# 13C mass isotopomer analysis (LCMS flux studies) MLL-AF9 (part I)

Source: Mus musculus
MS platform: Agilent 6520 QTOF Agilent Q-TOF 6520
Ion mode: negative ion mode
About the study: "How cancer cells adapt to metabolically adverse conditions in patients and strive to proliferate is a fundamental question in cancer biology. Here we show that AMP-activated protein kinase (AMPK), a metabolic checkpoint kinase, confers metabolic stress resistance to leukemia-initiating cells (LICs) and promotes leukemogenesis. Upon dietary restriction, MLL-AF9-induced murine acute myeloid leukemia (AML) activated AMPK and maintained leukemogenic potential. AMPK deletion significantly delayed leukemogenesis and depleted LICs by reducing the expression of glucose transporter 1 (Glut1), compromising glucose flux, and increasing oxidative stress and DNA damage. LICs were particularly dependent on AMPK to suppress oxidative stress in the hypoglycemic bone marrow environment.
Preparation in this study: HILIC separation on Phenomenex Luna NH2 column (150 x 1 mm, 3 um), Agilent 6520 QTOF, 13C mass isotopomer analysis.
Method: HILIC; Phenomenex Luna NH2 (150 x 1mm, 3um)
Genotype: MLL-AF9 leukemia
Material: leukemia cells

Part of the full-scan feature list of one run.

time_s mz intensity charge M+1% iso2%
573 189.084 1.4e3 - - -
573 227.200 1.3e3 - - -
573 516.153 1.2e3 - - -
574 705.992 2.6e3 - - -
574 193.044 2.2e3 - - -
574 713.186 1.9e3 - - -
574 502.096 1.5e3 - - -
574 199.168 1.2e3 - - -
575 155.007 1.2e3 - - -
576 501.098 4.1e3 - - -
576 465.141 3.8e3 1 36 -
576 188.076 1.6e3 - - -
576 868.575 1.2e3 - - -
577 785.516 2.2e3 - - -
577 193.040 2.2e3 - - -
579 111.018 3.0e3 - - -
579 716.516 1.7e3 - - -
579 248.043 1.5e3 - - -
580 194.038 3.3e3 - - -
580 283.068 1.3e3 - - -
581 219.092 4.0e3 - - -
581 762.564 3.5e3 1 60 -
581 326.034 2.3e3 - - -
581 445.227 1.4e3 - - -
581 767.555 1.3e3 - - -
581 790.558 1.3e3 - - -
582 155.063 2.2e3 - - -
582 790.563 1.2e3 1 50 -
583 393.278 1.5e3 - - -
583 466.174 1.5e3 - - -
583 293.175 1.3e3 - - -
585 466.126 1.9e3 - - -
586 444.131 5.8e3 - - -
586 705.992 3.6e3 - - -
586 261.056 2.3e3 - - -
586 502.101 1.7e3 - - -
586 773.530 1.6e3 - - -
586 822.570 1.5e3 - - -
587 443.231 2.1e3 - - -
587 331.104 1.4e3 - - -
588 695.174 2.1e3 1 55 -
589 636.212 4.7e3 - - -
589 218.086 2.2e3 - - -
589 330.081 1.6e3 - - -
591 368.245 1.9e3 - - -
591 598.282 1.2e3 - - -
592 522.109 3.8e3 - - -
592 679.478 1.4e3 - - -
593 637.207 4.9e3 - - -
593 350.107 3.6e3 - - -
593 289.060 2.2e3 - - -
593 218.087 2.1e3 - - -
593 515.274 1.5e3 - - -
593 517.149 1.3e3 - - -
593 204.071 1.2e3 - - -
594 304.070 1.5e3 - - -
594 400.053 1.2e3 - - -
595 445.131 2.5e3 - - -
595 584.525 2.2e3 - - -
595 423.096 1.3e3 - - -
596 173.056 5.5e3 - - -
596 583.522 2.0e3 - - -
598 276.050 1.2e3 - - -
599 345.090 4.0e3 - - -
599 503.096 2.2e3 1 39 -
599 598.532 1.9e3 - - -
599 773.153 1.4e3 - - -
599 680.472 1.3e3 - - -
600 466.127 1.8e3 - - -
600 155.058 1.2e3 - - -
602 129.090 1.6e3 - - -
603 579.076 4.0e3 - - -
604 834.529 4.3e3 - - -
604 331.107 2.0e3 - - -
604 389.122 1.8e3 - - -
605 193.047 1.4e3 - - -
606 443.231 2.1e3 - - -
606 389.118 2.1e3 - - -
606 152.994 1.3e3 - - -
607 748.523 2.8e3 - - -
607 256.235 1.2e3 - - -
608 140.011 4.1e3 - - -
608 705.991 2.0e3 - - -
608 330.080 1.9e3 - - -
608 580.080 1.9e3 - - -
609 272.006 6.0e3 - - -
610 580.513 4.5e3 - - -
610 316.063 1.3e3 - - -
610 515.271 1.3e3 - - -
611 304.068 1.5e3 - - -
612 689.494 2.6e3 - - -
612 523.109 1.7e3 - - -
613 598.538 1.8e3 - - -
613 517.150 1.3e3 - - -
614 582.519 3.3e3 - - -
614 334.058 2.0e3 - - -
614 176.046 1.6e3 - - -
614 393.275 1.4e3 - - -
615 579.509 3.2e3 - - -
615 766.537 2.1e3 - - -
615 195.033 1.7e3 - - -
615 111.010 1.4e3 - - -
616 383.113 2.9e3 - - -
616 276.047 1.3e3 - - -
617 399.051 3.6e3 1 34 -
617 188.075 1.3e3 - - -
618 740.520 6.2e3 - - -
618 332.063 4.0e3 - - -
618 445.131 2.2e3 - - -
618 134.047 2.0e3 - - -
618 333.096 1.2e3 - - -
619 328.035 1.3e3 - - -
620 219.095 1.8e3 - - -
621 716.514 1.7e3 - - -
621 208.028 1.6e3 - - -
621 680.471 1.3e3 - - -
622 581.074 2.2e3 - - -
622 217.029 1.7e3 - - -
623 517.147 1.4e3 - - -
624 741.525 2.7e3 - - -
624 389.120 2.2e3 - - -
625 401.048 2.1e3 - - -
625 276.050 1.6e3 - - -
625 771.533 1.2e3 - - -
626 688.491 6.0e3 - - -
626 177.033 1.3e3 - - -
626 346.092 1.2e3 - - -
626 431.175 1.2e3 - - -
628 581.517 2.4e3 - - -
628 289.067 1.6e3 - - -
628 304.061 1.5e3 - - -
628 445.221 1.4e3 - - -
628 586.530 1.4e3 - - -
628 634.248 1.4e3 - - -
629 770.531 2.7e3 - - -
629 724.517 1.3e3 - - -
629 193.051 1.3e3 - - -
629 515.275 1.2e3 - - -
630 331.105 2.9e3 - - -
630 217.024 1.4e3 - - -
631 256.092 2.1e3 - - -
631 390.128 1.3e3 - - -
632 796.544 5.4e3 - - -
632 792.572 4.1e3 1 54 -
632 274.051 3.7e3 - - -
632 769.535 2.9e3 - - -
632 347.088 2.3e3 - - -
633 327.031 4.9e3 - - -
633 345.090 4.8e3 - - -
633 723.515 3.9e3 - - -
633 211.169 1.7e3 - - -
634 215.036 2.5e3 - - -
634 678.471 2.4e3 - - -
634 388.132 2.3e3 - - -
634 289.061 1.9e3 - - -
634 329.092 1.8e3 - - -
635 768.531 5.6e3 - - -
635 396.140 3.8e3 - - -
635 331.108 2.3e3 - - -
635 797.544 2.3e3 - - -
635 330.081 2.1e3 - - -
635 697.173 1.5e3 1 49 -
636 261.055 2.5e3 - - -
637 465.138 3.9e3 - - -
638 423.092 2.1e3 - - -
638 304.065 2.1e3 - - -
638 372.135 1.4e3 - - -
638 129.089 1.3e3 - - -
638 290.068 1.2e3 - - -
639 205.081 1.5e3 - - -
640 822.565 1.8e3 - - -
641 432.120 2.6e3 - - -
641 307.112 2.1e3 - - -
641 821.564 1.8e3 - - -
641 466.136 1.7e3 - - -
641 267.095 1.5e3 - - -
642 852.498 1.7e3 - - -
642 276.930 1.6e3 - - -
642 317.095 1.3e3 - - -
642 515.272 1.2e3 - - -
643 777.406 2.5e3 - - -
643 285.098 2.1e3 - - -
643 288.067 1.9e3 - - -
644 389.119 2.0e3 - - -
644 276.048 1.4e3 - - -
644 177.031 1.4e3 - - -
645 515.151 2.4e3 - - -
646 775.903 5.6e3 2 84 -
646 758.434 4.1e3 - - -
647 757.915 6.0e3 - - -
647 777.907 1.3e3 - - -
647 199.169 1.2e3 - - -
648 705.991 3.9e3 - - -
648 307.114 2.2e3 - - -
648 599.235 1.3e3 - - -
649 239.003 2.2e3 - - -
649 919.508 1.4e3 - - -
650 877.943 2.7e3 2 89 -
650 923.505 1.8e3 1 50 -
651 772.501 1.5e3 1 55 -
